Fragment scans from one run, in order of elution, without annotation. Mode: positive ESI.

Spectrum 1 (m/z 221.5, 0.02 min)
         mz  Height (%)
      221.5           4
      221.5         100
      221.5           4
      202.1          14
      202.0          57
      202.0           3
      202.0          15
      196.7          10
      196.7           6
      196.7          32
      196.6           7
      196.6          10
      196.6           4
      196.5           3
       87.4           6
       87.4           4
       83.0           7
       73.6          15

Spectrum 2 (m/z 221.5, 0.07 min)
         mz  Height (%)
      221.5         100
      202.4           3
      202.1          59
      196.7           9
      196.7          34
      196.6          10
      187.9           2
      184.1           3
      177.6           3
      173.2           2
      154.8           2
       87.4           3
       87.4           6
       83.0           6
       73.6          13
       70.9           2

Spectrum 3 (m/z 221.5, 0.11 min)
         mz  Height (%)
      221.5         100
      202.2           4
      202.1          15
      202.1           3
      202.1          58
      202.0           3
      202.0          16
      196.7          10
      196.7           6
      196.7          33
      196.6           7
      196.6          10
      125.0           3
       87.4           5
       87.4           6
       87.4           3
       83.0           6
       73.6          16

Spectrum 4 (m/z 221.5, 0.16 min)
         mz  Height (%)
      221.5         100
      202.1          15
      202.0          58
      202.0          15
      196.7          12
      196.7           5
      196.7          34
      196.6           7
      196.6          12
      196.6           3
      126.7           3
       87.4           4
       87.4           9
       83.0           6
       73.6          11
       73.6          11
       70.1           3
       54.5           3

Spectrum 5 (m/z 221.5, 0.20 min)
         mz  Height (%)
      221.5         100
      202.1          15
      202.0          56
      196.8           3
      196.7          10
      196.7          31
      196.6          10
      184.0           3
      178.1           3
      164.1           2
      129.3           3
      109.1           2
       97.9           2
       87.4           7
       83.0           5
       73.6          16

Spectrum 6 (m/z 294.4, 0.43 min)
         mz  Height (%)
      294.4           5
      294.4          48
      294.3           7
      221.5         100
      202.1          16
      202.0          56
      202.0          17
      196.7           9
      196.7           5
      196.7          34
      196.6           8
      196.6          10
      184.0           4
      184.0           3
       87.4           7
       83.0           6
       73.6          16
       73.6           3

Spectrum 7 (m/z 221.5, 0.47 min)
         mz  Height (%)
      221.5         100
      202.1          14
      202.0          56
      202.0           3
      202.0          15
      196.7          11
      196.7           6
      196.6          32
      196.6           5
      196.6           8
      196.6          11
      188.1           3
      149.7           3
       87.4           7
       83.0           6
       73.6           6
       73.6          13
       55.4           3

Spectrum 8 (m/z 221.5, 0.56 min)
         mz  Height (%)
      221.5         100
      202.1          14
      202.0          60
      202.0          15
      196.8           3
      196.7          11
      196.7           6
      196.6          35
      196.6           5
      196.6           8
      196.6           9
      184.0           3
      124.8           3
       87.4           6
       83.0           7
       73.6           3
       73.6          14
       73.6           6

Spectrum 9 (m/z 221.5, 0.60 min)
         mz  Height (%)
      221.5         100
      202.1          15
      202.0          58
      202.0           4
      202.0          14
      196.7          10
      196.7           6
      196.6          32
      196.6           8
      196.6          10
      113.7           3
      104.0           3
       87.4           3
       87.4           6
       83.0           5
       73.6           6
       73.6          15
       73.6           4

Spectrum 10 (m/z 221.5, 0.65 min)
         mz  Height (%)
      221.5         100
      202.4           3
      202.1          14
      202.0          58
      202.0          14
      196.7          10
      196.6          33
      196.6           9
      184.0           4
      153.1           3
      127.0           3
       87.4           8
       86.1           3
       83.0           6
       76.9           2
       73.6          16

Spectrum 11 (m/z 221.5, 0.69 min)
         mz  Height (%)
      221.5         100
      210.1           2
      202.0          56
      202.0          15
      196.7          10
      196.6          32
      196.6          11
      196.5           3
      138.0           3
       90.2           3
       87.4           6
       86.2           3
       83.0           5
       77.1           2
       73.6          16
       68.4           3

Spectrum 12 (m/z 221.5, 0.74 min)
         mz  Height (%)
      221.5         100
      210.2           3
      202.1          13
      202.0          58
      202.0          15
      199.5           3
      196.7          12
      196.6          31
      196.6           9
      184.0           3
      183.4           3
      149.6           3
      147.7           3
       96.9           2
       87.4           7
       83.0           6
       73.6          13
       54.0           2

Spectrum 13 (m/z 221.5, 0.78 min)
         mz  Height (%)
      221.5         100
      202.8           2
      202.0          58
      196.7          10
      196.6          34
      196.6           9
      184.0           3
      176.0           2
      174.3           3
      173.2           2
      126.0           2
       87.4           6
       83.0           6
       76.0           2
       73.6          15
       60.9           2

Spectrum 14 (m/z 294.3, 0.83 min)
         mz  Height (%)
      294.4          47
      221.5           4
      221.5         100
      202.1          14
      202.0          57
      202.0          15
      196.7          10
      196.7           5
      196.6          32
      196.6           6
      196.6          10
      184.0           4
       87.4           5
       87.4           6
       87.4           5
       83.0           6
       73.6          16

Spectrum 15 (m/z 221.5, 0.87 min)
         mz  Height (%)
      221.5         100
      202.1          16
      202.1           3
      202.0          57
      202.0           5
      202.0          14
      196.7          10
      196.7           4
      196.6          33
      196.6           8
      196.6          11
      196.5           3
      167.9           3
       87.4           8
       87.4           4
       83.0           6
       73.6          17
       68.7           3

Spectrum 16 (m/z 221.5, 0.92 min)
         mz  Height (%)
      221.5         100
      221.5           4
      202.1          16
      202.0          56
      202.0          16
      196.7          11
      196.7           6
      196.7           4
      196.6          34
      196.6           6
      196.6          11
      196.5           4
       90.2           4
       87.4           8
       87.4           4
       83.0           5
       73.6           6
       73.6          13

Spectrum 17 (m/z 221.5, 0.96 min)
         mz  Height (%)
      221.5         100
      202.4           3
      202.1          15
      202.0          57
      202.0          15
      198.9           3
      196.7           4
      196.7           9
      196.7           5
      196.7           3
      196.6          33
      196.6           6
      196.6           9
      190.6           3
       90.2           3
       87.4           6
       83.0           6
       73.6           9

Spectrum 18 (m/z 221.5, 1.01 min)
         mz  Height (%)
      221.5         100
      202.0          57
      196.7          10
      196.6          32
      196.6           9
      196.5           3
      140.9           3
       97.9           2
       87.4           7
       84.5           3
       83.0           6
       79.0           2
       73.6          17
       61.9           2

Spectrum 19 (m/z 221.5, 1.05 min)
         mz  Height (%)
      221.5         100
      202.1          17
      202.0          58
      202.0          15
      201.9           3
      196.7           9
      196.7           7
      196.6          32
      196.6           6
      196.6          11
      183.3           3
      139.9           3
      138.9           3
       87.4           4
       87.4           7
       83.0           6
       73.6          15
       68.6           3

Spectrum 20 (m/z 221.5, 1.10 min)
         mz  Height (%)
      221.5         100
      202.1          16
      202.0          56
      202.0          17
      196.7          11
      196.7           6
      196.7           4
      196.6          32
      196.6           7
      196.6          10
      196.5           3
       90.2           3
       87.4           4
       87.4           7
       87.4           3
       83.0           6
       73.6          18
       73.6           3

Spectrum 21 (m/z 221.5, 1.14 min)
         mz  Height (%)
      221.5         100
      202.1          16
      202.0          56
      202.0          16
      196.7           3
      196.7           9
      196.7           5
      196.7           4
      196.6          33
      196.6           7
      196.6          10
      187.6           3
      183.6           3
       87.4           7
       83.0           6
       73.6          12
       73.6           3
       73.6           5

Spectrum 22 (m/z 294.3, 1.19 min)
         mz  Height (%)
      294.3          46
      221.5         100
      202.0          57
      196.7          10
      196.6          33
      196.6          11
       87.4           7
       87.4           3
       83.0           5
       73.6          14

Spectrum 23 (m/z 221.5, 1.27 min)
         mz  Height (%)
      221.5         100
      202.1          17
      202.0          56
      202.0          17
      196.7          10
      196.7           7
      196.7           3
      196.6          34
      196.6           4
      196.6           8
      196.6           9
      196.5           5
      189.8           3
      184.1           4
      184.1           3
       87.4           6
       83.0           5
       73.6          17

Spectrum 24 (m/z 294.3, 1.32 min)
         mz  Height (%)
      294.4           5
      294.3           5
      294.3          45
      221.5         100
      221.5           5
      202.1          17
      202.0          55
      202.0          16
      196.7          11
      196.7           6
      196.6          32
      196.6           8
      196.6           9
       87.4           4
       87.4           6
       87.4           4
       83.0           5
       73.6          15

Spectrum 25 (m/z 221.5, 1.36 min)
         mz  Height (%)
      221.5         100
      202.1          16
      202.0          59
      202.0           5
      202.0          15
      196.8           4
      196.7          10
      196.7           5
      196.7           5
      196.6          33
      196.6           7
      196.6           8
      196.5           4
      183.9           3
       87.4           4
       87.4           6
       83.0           6
       73.6          16

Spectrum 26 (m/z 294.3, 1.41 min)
         mz  Height (%)
      294.3           3
      294.3          12
      294.3          44
      221.5           6
      221.5         100
      221.5           7
      202.1          15
      202.0          56
      202.0          16
      196.7           9
      196.7           5
      196.7           5
      196.6          33
      196.6           8
      196.6          11
      196.5           4
       87.4           8
       83.0           5

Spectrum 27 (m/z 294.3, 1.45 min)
         mz  Height (%)
      294.3          44
      283.5           3
      221.5         100
      202.1          15
      202.0          55
      196.7           9
      196.6          32
      196.6          10
      133.8           3
       87.4           6
       83.0           5
       73.6          14

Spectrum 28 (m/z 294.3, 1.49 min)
         mz  Height (%)
      294.3          48
      221.5         100
      221.5           3
      202.1          14
      202.0          56
      202.0          16
      196.7          10
      196.6          33
      196.6           8
      196.6          10
       90.0           3
       87.4           7
       83.0           7
       73.6          16

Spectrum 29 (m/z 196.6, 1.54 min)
         mz  Height (%)
      196.7          35
      196.7          23
      196.6         100
      196.6          24
      196.6          28
      196.5          10
      130.3           7
      118.6           9
      117.7           7
      107.9           8
       93.8           7
       87.4          12
       87.4          10
       87.4          18
       83.0          21
       73.6           7
       73.6          48
       55.4          51

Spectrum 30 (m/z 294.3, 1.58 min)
         mz  Height (%)
      294.3          37
      221.5         100
      216.1           3
      202.1          15
      202.0          57
      202.0          15
      196.7          10
      196.7           5
      196.6          34
      196.6           9
      196.6          11
      196.5           4
      184.0           3
       87.4           3
       87.4           8
       83.0           6

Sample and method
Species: Actinomycetes
Dataset: T ISH SEVEN STRAIN MODELLING
Accession: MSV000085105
